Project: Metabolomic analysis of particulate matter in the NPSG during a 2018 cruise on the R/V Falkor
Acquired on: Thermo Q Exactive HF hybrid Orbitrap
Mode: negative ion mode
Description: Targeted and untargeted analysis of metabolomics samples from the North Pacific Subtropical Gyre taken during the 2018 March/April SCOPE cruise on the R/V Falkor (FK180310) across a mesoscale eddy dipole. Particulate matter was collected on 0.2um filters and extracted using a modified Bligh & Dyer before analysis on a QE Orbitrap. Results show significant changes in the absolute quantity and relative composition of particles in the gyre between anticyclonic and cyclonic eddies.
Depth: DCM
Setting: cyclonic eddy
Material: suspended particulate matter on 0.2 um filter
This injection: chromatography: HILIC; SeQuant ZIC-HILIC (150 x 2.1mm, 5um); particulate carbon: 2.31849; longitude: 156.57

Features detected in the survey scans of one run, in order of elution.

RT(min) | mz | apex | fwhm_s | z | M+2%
11.86 | 143.107 | 1.9e5 | 118 | - | -
11.86 | 171.138 | 1.1e5 | 46 | - | -
11.91 | 60.967 | 5.9e5 | 4 | - | -
11.91 | 84.008 | 1.5e5 | 56 | - | -
11.91 | 237.124 | 8.7e4 | 18 | - | -
11.91 | 196.025 | 8.0e4 | 15 | - | -
11.94 | 65.997 | 2.4e5 | 11 | - | -
11.94 | 94.913 | 1.5e5 | 15 | - | -
11.94 | 111.055 | 1.5e5 | 13 | - | -
11.94 | 74.024 | 1.4e5 | 15 | - | -
11.94 | 138.066 | 1.3e5 | 16 | - | -
11.94 | 137.035 | 1.1e5 | 6 | - | -
11.95 | 346.872 | 5.4e5 | 6 | - | -
11.95 | 348.870 | 4.3e5 | 10 | - | -
11.95 | 132.867 | 3.4e5 | 4 | - | -
11.97 | 61.009 | 1.6e5 | 31 | - | -
11.97 | 144.056 | 1.5e5 | 7 | - | -
11.97 | 206.952 | 1.5e5 | 56 | - | -
11.97 | 66.009 | 1.4e5 | 15 | - | -
11.97 | 101.034 | 1.3e5 | 18 | - | -
11.98 | 60.869 | 6.0e5 | 6 | - | -
11.98 | 139.050 | 8.1e4 | 6 | - | -
11.98 | 233.103 | 7.8e4 | 5 | - | -
12.00 | 173.008 | 2.6e5 | 27 | - | -
12.01 | 128.034 | 8.7e4 | 13 | - | -
12.03 | 246.930 | 9.5e4 | 6 | - | -
12.03 | 100.039 | 9.0e4 | 10 | - | -
12.04 | 60.974 | 1.6e5 | 51 | - | -
12.04 | 103.039 | 1.2e5 | 31 | - | -
12.04 | 284.268 | 9.4e4 | 14 | - | -
12.06 | 132.983 | 5.4e5 | 161 | - | -
12.07 | 189.040 | 1.1e5 | 8 | - | -
12.09 | 61.017 | 5.3e5 | 16 | - | -
12.09 | 199.170 | 2.7e5 | 187 | - | -
12.11 | 120.056 | 6.3e5 | 4 | - | -
12.11 | 121.051 | 5.9e5 | 4 | - | -
12.11 | 131.035 | 5.8e5 | 6 | - | -
12.11 | 118.040 | 5.3e5 | 4 | - | -
12.11 | 157.051 | 5.2e5 | 4 | - | -
12.11 | 105.045 | 5.1e5 | 14 | - | -
12.11 | 130.040 | 5.1e5 | 4 | - | -
12.11 | 171.067 | 4.7e5 | 4 | - | -
12.11 | 163.062 | 3.5e5 | 23 | - | -
12.11 | 122.035 | 3.4e5 | 11 | - | -
12.11 | 133.051 | 3.2e5 | 6 | - | -
12.11 | 147.067 | 3.0e5 | 16 | - | -
12.11 | 124.051 | 2.2e5 | 31 | - | -
12.11 | 121.040 | 2.1e5 | 16 | - | -
12.11 | 149.046 | 1.6e5 | 27 | - | -
12.11 | 115.003 | 1.2e5 | 17 | - | -
12.11 | 184.062 | 9.1e4 | 6 | - | -
12.12 | 121.028 | 2.8e5 | 14 | - | -
12.12 | 156.942 | 1.6e5 | 72 | - | -
12.12 | 245.103 | 1.2e5 | 19 | - | -
12.14 | 165.019 | 6.0e5 | 24 | - | -
12.15 | 61.017 | 5.0e5 | 5 | - | -
12.15 | 213.073 | 9.2e4 | 6 | - | -
12.17 | 227.319 | 1.8e5 | 6 | - | -
12.17 | 238.949 | 1.7e5 | 61 | - | -
12.18 | 74.024 | 1.2e5 | 18 | - | -
12.18 | 157.015 | 1.2e5 | 40 | - | -
12.20 | 133.013 | 5.0e5 | 6 | - | -
12.20 | 125.899 | 1.7e5 | 25 | - | -
12.20 | 134.960 | 1.1e5 | 25 | - | -
12.20 | 132.867 | 9.2e4 | 14 | - | -
12.21 | 339.904 | 1.8e5 | 69 | - | -
12.23 | 60.869 | 4.7e5 | 7 | - | -
12.23 | 148.051 | 4.3e5 | 25 | - | -
12.23 | 134.035 | 4.1e5 | 15 | - | -
12.23 | 131.035 | 3.8e5 | 7 | - | -
12.23 | 150.066 | 3.5e5 | 11 | - | -
12.23 | 227.316 | 2.1e5 | 15 | - | -
12.23 | 93.008 | 1.5e5 | 21 | - | -
12.23 | 243.124 | 1.3e5 | 28 | - | -
12.23 | 256.947 | 1.1e5 | 23 | - | -
12.23 | 135.055 | 8.1e4 | 6 | - | -
12.24 | 61.008 | 2.3e5 | 42 | - | -
12.24 | 60.979 | 2.2e5 | 18 | - | -
12.24 | 134.981 | 1.6e5 | 43 | - | -
12.24 | 133.040 | 1.3e5 | 7 | - | -
12.24 | 136.076 | 9.3e4 | 9 | - | -
12.24 | 189.040 | 8.2e4 | 4 | - | -
12.26 | 133.013 | 5.7e5 | 6 | - | -
12.26 | 87.019 | 8.0e4 | 13 | - | -
12.28 | 130.040 | 4.4e5 | 7 | - | -
12.28 | 120.056 | 4.2e5 | 16 | - | -
12.28 | 118.040 | 4.0e5 | 6 | - | -
12.28 | 171.067 | 3.5e5 | 8 | - | -
12.28 | 186.078 | 3.0e5 | 14 | - | -
12.28 | 123.055 | 2.9e5 | 18 | - | -
12.28 | 61.009 | 1.6e5 | 28 | - | -
12.28 | 173.082 | 1.6e5 | 39 | - | -
12.28 | 172.062 | 1.6e5 | 9 | - | -
12.28 | 60.974 | 1.5e5 | 36 | - | -
12.28 | 144.056 | 1.5e5 | 6 | - | -
12.28 | 116.024 | 9.6e4 | 6 | - | -
12.29 | 164.046 | 1.2e5 | 6 | - | -
12.29 | 61.024 | 1.1e5 | 8 | - | -
12.31 | 149.994 | 1.2e5 | 38 | - | -
12.32 | 136.051 | 3.3e5 | 14 | - | -
12.32 | 162.066 | 1.9e5 | 20 | - | -
12.32 | 138.066 | 1.8e5 | 11 | - | -
12.32 | 137.035 | 9.9e4 | 23 | - | -
12.34 | 61.001 | 6.4e5 | 6 | - | -
12.35 | 92.024 | 4.9e5 | 5 | - | -
12.35 | 65.013 | 4.4e5 | 7 | - | -
12.35 | 163.062 | 3.5e5 | 18 | - | -
12.35 | 68.013 | 3.4e5 | 6 | - | -
12.35 | 66.009 | 2.9e5 | 10 | - | -
12.35 | 110.035 | 2.4e5 | 19 | - | -
12.35 | 60.957 | 2.2e5 | 17 | - | -
12.35 | 95.024 | 2.2e5 | 11 | - | -
12.35 | 111.055 | 2.1e5 | 6 | - | -
12.35 | 65.997 | 2.0e5 | 10 | - | -
12.35 | 280.906 | 7.8e4 | 7 | - | -
12.40 | 60.869 | 6.4e5 | 6 | - | -
12.40 | 61.027 | 2.5e5 | 25 | - | -
12.40 | 180.957 | 1.9e5 | 61 | - | -
12.41 | 60.967 | 5.3e5 | 7 | - | -
12.43 | 131.035 | 4.2e5 | 5 | - | -
12.43 | 96.959 | 1.8e5 | 15 | - | -
12.43 | 84.008 | 1.5e5 | 45 | - | -
12.43 | 146.071 | 1.3e5 | 19 | - | -
12.43 | 144.056 | 1.2e5 | 7 | - | -
12.43 | 101.034 | 1.2e5 | 26 | - | -
12.43 | 160.051 | 1.2e5 | 18 | - | -
12.43 | 192.972 | 1.1e5 | 6 | - | -
12.44 | 148.961 | 2.4e5 | 25 | - | -
12.44 | 273.135 | 1.0e5 | 34 | - | -
12.44 | 189.040 | 9.1e4 | 10 | - | -
12.46 | 100.984 | 2.4e5 | 131 | - | -
12.46 | 61.010 | 1.8e5 | 25 | - | -
12.46 | 116.933 | 1.6e5 | 6 | - | -
12.46 | 80.011 | 1.4e5 | 73 | - | -
12.46 | 100.039 | 8.6e4 | 10 | - | -
12.48 | 133.013 | 4.2e5 | 19 | - | -
12.48 | 140.965 | 2.9e5 | 105 | - | -
12.48 | 99.019 | 1.5e5 | 13 | - | -
12.49 | 60.869 | 5.8e5 | 6 | - | -
12.49 | 198.955 | 1.2e5 | 51 | - | -
12.52 | 124.051 | 1.8e5 | 6 | - | -
12.52 | 138.066 | 1.6e5 | 8 | - | -
12.54 | 60.869 | 5.7e5 | 4 | - | -
12.54 | 68.013 | 3.7e5 | 9 | - | -
12.54 | 82.029 | 3.4e5 | 6 | - | -
12.57 | 128.034 | 9.2e4 | 19 | - | -
12.58 | 60.978 | 1.3e5 | 13 | - | -
12.60 | 94.913 | 1.3e5 | 21 | - | -
12.60 | 97.065 | 1.1e5 | 22 | - | -
12.61 | 61.027 | 2.4e5 | 18 | - | -
12.61 | 172.976 | 2.2e5 | 47 | - | -
12.61 | 89.023 | 9.4e4 | 12 | - | -
12.65 | 116.927 | 9.3e4 | 10 | - | -
12.66 | 256.947 | 1.2e5 | 13 | - | -
12.66 | 111.019 | 1.1e5 | 6 | - | -
12.66 | 215.074 | 7.8e4 | 5 | - | -
12.66 | 171.102 | 7.6e4 | 6 | - | -
12.68 | 171.138 | 1.2e5 | 13 | - | -
12.69 | 192.972 | 9.5e4 | 7 | - | -
12.71 | 132.867 | 1.3e5 | 18 | - | -
12.71 | 198.078 | 1.3e5 | 13 | - | -
12.72 | 60.869 | 6.1e5 | 4 | - | -
12.72 | 76.969 | 3.6e5 | 22 | - | -
12.72 | 213.073 | 8.8e4 | 7 | - | -
12.74 | 92.024 | 5.5e5 | 6 | - | -
12.74 | 136.051 | 5.3e5 | 7 | - | -
12.74 | 68.013 | 5.1e5 | 10 | - | -
12.74 | 65.013 | 4.6e5 | 6 | - | -
12.74 | 163.062 | 4.0e5 | 10 | - | -
12.74 | 150.066 | 4.0e5 | 4 | - | -
12.74 | 81.045 | 3.2e5 | 13 | - | -
12.74 | 159.066 | 2.8e5 | 11 | - | -
12.74 | 124.051 | 2.8e5 | 12 | - | -
12.74 | 110.035 | 2.1e5 | 13 | - | -
12.74 | 60.974 | 1.7e5 | 10 | - | -
12.74 | 97.040 | 1.7e5 | 7 | - | -
12.74 | 108.019 | 1.6e5 | 10 | - | -
12.74 | 61.010 | 1.5e5 | 8 | - | -
12.74 | 121.040 | 1.5e5 | 9 | - | -
12.74 | 172.062 | 1.3e5 | 8 | - | -
12.74 | 233.103 | 9.4e4 | 9 | - | -
12.74 | 245.103 | 8.0e4 | 8 | - | -
12.75 | 82.029 | 4.5e5 | 5 | - | -
12.75 | 337.906 | 4.4e5 | 139 | - | -
12.77 | 60.869 | 5.3e5 | 22 | - | -
12.77 | 231.087 | 1.5e5 | 39 | - | -
12.77 | 113.060 | 1.0e5 | 8 | - | -
12.80 | 131.035 | 2.4e5 | 9 | - | -
12.80 | 162.066 | 1.9e5 | 12 | - | -
12.80 | 116.024 | 1.1e5 | 5 | - | -
12.80 | 90.008 | 8.8e4 | 6 | - | -
12.82 | 60.982 | 6.7e5 | 6 | - | -
12.82 | 61.017 | 5.0e5 | 10 | - | -
12.83 | 176.932 | 1.6e5 | 6 | - | -
12.83 | 135.944 | 1.6e5 | 35 | - | -
12.83 | 165.018 | 1.3e5 | 5 | - | -
12.85 | 149.008 | 2.4e5 | 7 | - | -
12.86 | 219.175 | 3.8e5 | 177 | - | -
12.88 | 114.935 | 3.2e5 | 116 | - | -
12.88 | 227.314 | 2.0e5 | 14 | - | -
12.89 | 236.884 | 3.4e5 | 9 | - | -
12.92 | 95.983 | 6.6e5 | 5 | - | -
12.94 | 283.264 | 4.4e5 | 38 | - | -
12.94 | 60.957 | 3.0e5 | 67 | - | -
12.97 | 218.894 | 4.8e5 | 63 | - | -
12.98 | 232.874 | 6.4e5 | 61 | - | -
12.98 | 96.984 | 4.8e5 | 5 | - | -
12.98 | 97.030 | 4.1e5 | 7 | - | -
13.01 | 294.891 | 5.4e5 | 16 | - | -
13.01 | 317.861 | 3.9e5 | 38 | - | -
13.03 | 198.919 | 6.3e5 | 33 | - | -
13.03 | 218.905 | 5.6e5 | 53 | - | -
13.03 | 96.994 | 4.6e5 | 10 | - | -
13.04 | 60.967 | 6.4e5 | 8 | - | -
13.04 | 194.876 | 3.7e5 | 7 | - | -
13.06 | 217.897 | 5.1e5 | 14 | - | -
13.06 | 80.964 | 5.1e5 | 39 | - | -
13.07 | 145.051 | 4.7e5 | 8 | - | -
13.07 | 625.793 | 3.7e5 | 17 | - | -
13.07 | 60.947 | 3.1e5 | 27 | - | -
13.09 | 111.946 | 6.3e5 | 15 | - | -
13.09 | 414.828 | 4.1e5 | 11 | - | -
13.11 | 198.927 | 5.8e5 | 31 | - | -
13.12 | 97.047 | 6.0e5 | 32 | - | -
13.12 | 510.799 | 4.4e5 | 30 | - | -
13.12 | 194.977 | 4.0e5 | 29 | - | -
13.12 | 178.912 | 3.6e5 | 15 | - | -
13.14 | 195.630 | 3.5e5 | 13 | - | -
13.15 | 318.858 | 5.9e5 | 16 | - | -
13.15 | 227.313 | 5.9e5 | 9 | - | -
13.15 | 84.008 | 2.6e5 | 8 | - | -
13.18 | 332.838 | 5.0e5 | 27 | - | -
13.20 | 61.036 | 3.2e5 | 14 | - | -
13.20 | 60.957 | 2.2e5 | 8 | - | -
13.21 | 87.008 | 3.8e5 | 78 | - | -
13.23 | 60.947 | 2.6e5 | 14 | - | -
13.24 | 96.994 | 4.9e5 | 31 | - | -
13.26 | 148.051 | 6.0e5 | 6 | - | -
13.26 | 152.001 | 4.8e5 | 6 | - | -
13.28 | 96.933 | 3.7e5 | 8 | - | -
13.28 | 642.822 | 2.7e5 | 10 | - | -
13.29 | 61.017 | 6.0e5 | 8 | - | -
13.29 | 100.954 | 4.8e5 | 10 | - | -
13.31 | 337.906 | 4.6e5 | 32 | - | -
13.31 | 294.891 | 3.3e5 | 12 | - | -
13.34 | 236.884 | 4.6e5 | 17 | - | -
13.34 | 111.946 | 4.0e5 | 9 | - | -
13.34 | 97.207 | 2.6e5 | 8 | - | -
13.35 | 60.869 | 5.9e5 | 7 | - | -
13.35 | 96.889 | 4.2e5 | 6 | - | -
13.35 | 194.228 | 2.7e5 | 8 | - | -
13.37 | 217.897 | 4.5e5 | 25 | - | -
13.37 | 318.857 | 4.0e5 | 16 | - | -
13.38 | 123.901 | 4.4e5 | 22 | - | -
13.40 | 434.814 | 4.2e5 | 60 | - | -
13.40 | 114.935 | 3.4e5 | 8 | - | -
13.40 | 96.996 | 2.9e5 | 11 | - | -
13.43 | 103.998 | 3.1e5 | 4 | - | -
13.45 | 60.869 | 5.5e5 | 7 | - | -
13.48 | 96.925 | 2.4e5 | 5 | - | -
13.49 | 227.317 | 4.3e5 | 5 | - | -
13.49 | 60.956 | 3.1e5 | 5 | - | -
13.49 | 61.009 | 2.0e5 | 11 | - | -
13.52 | 97.965 | 2.9e5 | 7 | - | -
13.52 | 61.027 | 2.8e5 | 42 | - | -
13.52 | 157.123 | 2.3e5 | 14 | - | -
13.54 | 100.959 | 4.1e5 | 13 | - | -
13.54 | 532.769 | 1.9e5 | 10 | - | -
13.55 | 339.904 | 2.4e5 | 13 | - | -
13.57 | 60.869 | 5.8e5 | 8 | - | -
13.58 | 87.044 | 2.4e5 | 6 | - | -
13.63 | 154.905 | 3.1e5 | 26 | - | -
13.63 | 96.922 | 1.5e5 | 6 | - | -
13.66 | 127.039 | 2.0e5 | 22 | - | -
13.68 | 115.075 | 2.7e5 | 119 | - | -
13.69 | 92.024 | 6.3e5 | 9 | - | -
13.69 | 122.035 | 6.2e5 | 6 | - | -
13.69 | 118.040 | 5.6e5 | 12 | - | -
13.69 | 130.040 | 5.2e5 | 19 | - | -
13.69 | 131.035 | 5.1e5 | 16 | - | -
13.69 | 68.013 | 4.9e5 | 13 | - | -
13.69 | 157.051 | 3.9e5 | 6 | - | -
13.69 | 123.055 | 3.7e5 | 10 | - | -
13.69 | 162.067 | 2.5e5 | 9 | - | -
13.69 | 108.019 | 2.3e5 | 5 | - | -
13.69 | 124.051 | 2.3e5 | 11 | - | -
13.69 | 111.055 | 2.0e5 | 6 | - | -
13.71 | 66.009 | 3.0e5 | 6 | - | -
13.71 | 186.078 | 1.6e5 | 4 | - | -
13.71 | 249.970 | 1.5e5 | 7 | - | -
13.72 | 136.051 | 4.8e5 | 8 | - | -
13.72 | 61.017 | 3.3e5 | 5 | - | -
13.72 | 97.009 | 3.2e5 | 24 | - | -
13.74 | 157.123 | 2.0e5 | 23 | - | -
13.77 | 138.937 | 4.1e5 | 39 | - | -
13.77 | 147.067 | 2.1e5 | 11 | - | -
13.82 | 96.942 | 4.1e5 | 7 | - | -
13.82 | 89.023 | 1.4e5 | 19 | - | -
13.83 | 61.008 | 2.0e5 | 40 | - | -
13.89 | 93.033 | 2.4e5 | 53 | - | -
13.89 | 348.870 | 1.7e5 | 10 | - | -
13.89 | 97.010 | 1.5e5 | 8 | - | -
13.91 | 61.017 | 3.9e5 | 6 | - | -
13.91 | 129.018 | 1.7e5 | 14 | - | -
13.94 | 121.028 | 1.8e5 | 19 | - | -
13.94 | 125.035 | 1.0e5 | 7 | - | -
13.96 | 143.107 | 1.9e5 | 116 | - | -
13.96 | 97.065 | 8.7e4 | 7 | - | -
13.97 | 61.036 | 2.5e5 | 29 | - | -
13.97 | 259.840 | 1.1e5 | 11 | - | -
13.97 | 191.056 | 1.1e5 | 7 | - | -
13.97 | 189.078 | 1.1e5 | 8 | - | -
13.97 | 172.062 | 9.9e4 | 6 | - | -
14.00 | 135.944 | 1.1e5 | 11 | - | -
14.02 | 61.017 | 6.6e5 | 10 | - | -
14.02 | 84.008 | 1.3e5 | 51 | - | -
14.03 | 88.987 | 6.5e5 | 39 | - | -
14.03 | 101.023 | 1.3e5 | 33 | - | -
14.03 | 213.149 | 1.3e5 | 18 | - | -
14.05 | 129.018 | 2.0e5 | 7 | - | -
14.05 | 227.317 | 2.0e5 | 19 | - | -
14.05 | 129.091 | 1.7e5 | 35 | - | -
14.05 | 143.070 | 1.1e5 | 13 | - | -
14.08 | 133.040 | 1.3e5 | 18 | - | -
14.08 | 213.073 | 1.0e5 | 10 | - | -
14.11 | 61.027 | 2.4e5 | 28 | - | -
14.11 | 60.958 | 1.4e5 | 6 | - | -
14.13 | 128.034 | 8.0e4 | 9 | - | -
14.13 | 150.030 | 7.5e4 | 7 | - | -
14.14 | 283.264 | 3.4e5 | 109 | - | -
14.14 | 135.944 | 1.3e5 | 17 | - | -
14.14 | 219.087 | 1.2e5 | 32 | - | -
14.14 | 190.073 | 1.0e5 | 8 | - | -
14.16 | 103.039 | 1.0e5 | 5 | - | -
14.16 | 134.894 | 9.5e4 | 21 | - | -
14.16 | 80.011 | 9.0e4 | 13 | - | -
14.17 | 161.081 | 2.1e5 | 43 | - | -
14.17 | 161.959 | 9.5e4 | 7 | - | -
14.19 | 81.045 | 6.6e5 | 4 | - | -
14.19 | 122.035 | 6.6e5 | 4 | - | -
14.19 | 136.051 | 6.5e5 | 4 | - | -
14.19 | 65.997 | 5.8e5 | 6 | - | -
14.19 | 120.056 | 5.6e5 | 10 | - | -
14.19 | 108.019 | 4.4e5 | 4 | - | -
14.19 | 107.024 | 4.1e5 | 7 | - | -
14.19 | 95.024 | 3.7e5 | 5 | - | -
14.19 | 186.078 | 3.6e5 | 6 | - | -
14.19 | 82.040 | 3.5e5 | 12 | - | -
14.19 | 110.035 | 3.3e5 | 6 | - | -
14.19 | 125.035 | 3.1e5 | 6 | - | -
14.19 | 93.008 | 3.1e5 | 9 | - | -
14.19 | 177.077 | 2.9e5 | 4 | - | -
14.19 | 124.051 | 2.8e5 | 7 | - | -
14.19 | 121.040 | 2.7e5 | 6 | - | -
14.19 | 138.066 | 2.7e5 | 7 | - | -
14.19 | 116.927 | 2.6e5 | 15 | - | -
14.19 | 114.019 | 2.5e5 | 7 | - | -
14.19 | 162.067 | 2.5e5 | 4 | - | -
14.19 | 111.055 | 2.4e5 | 9 | - | -
14.19 | 111.019 | 2.4e5 | 6 | - | -
14.19 | 173.082 | 2.3e5 | 5 | - | -
14.19 | 96.911 | 2.3e5 | 13 | - | -
14.19 | 99.019 | 2.3e5 | 21 | - | -
14.19 | 137.035 | 2.1e5 | 10 | - | -
14.19 | 69.008 | 2.0e5 | 18 | - | -
14.19 | 116.024 | 2.0e5 | 6 | - | -
14.19 | 74.024 | 2.0e5 | 21 | - | -
14.19 | 147.029 | 1.8e5 | 52 | - | -
14.19 | 152.046 | 1.8e5 | 15 | - | -
14.19 | 336.859 | 1.8e5 | 33 | - | -
14.19 | 100.039 | 1.7e5 | 5 | - | -
14.19 | 108.056 | 1.7e5 | 7 | - | -
14.19 | 119.024 | 1.6e5 | 13 | - | -
14.19 | 336.847 | 1.6e5 | 60 | - | -
14.19 | 216.089 | 1.6e5 | 6 | - | -
14.19 | 149.008 | 1.3e5 | 74 | - | -
14.19 | 113.035 | 1.3e5 | 5 | - | -
14.19 | 96.056 | 1.3e5 | 6 | - | -
14.19 | 134.071 | 1.2e5 | 15 | - | -
14.19 | 218.894 | 7.5e4 | 8 | - | -
14.20 | 173.008 | 1.4e5 | 36 | - | -
14.20 | 189.040 | 1.1e5 | 14 | - | -
14.20 | 165.019 | 1.0e5 | 19 | - | -
14.22 | 166.054 | 1.5e5 | 45 | - | -
14.23 | 60.974 | 1.7e5 | 31 | - | -
14.25 | 114.935 | 3.0e5 | 63 | - | -
14.25 | 117.018 | 2.1e5 | 22 | - | -
14.25 | 215.092 | 1.7e5 | 64 | - | -
14.25 | 259.119 | 1.6e5 | 71 | - | -
14.28 | 60.957 | 2.3e5 | 10 | - | -
14.30 | 60.869 | 5.4e5 | 10 | - | -
14.30 | 94.913 | 1.7e5 | 15 | - | -
14.31 | 315.865 | 1.3e5 | 12 | - | -
14.33 | 133.051 | 3.1e5 | 6 | - | -
14.33 | 175.062 | 2.5e5 | 8 | - | -
14.33 | 135.055 | 1.5e5 | 6 | - | -
14.33 | 172.062 | 1.4e5 | 5 | - | -
14.33 | 60.977 | 1.2e5 | 7 | - | -
14.33 | 158.008 | 9.7e4 | 7 | - | -
14.33 | 171.138 | 9.5e4 | 11 | - | -
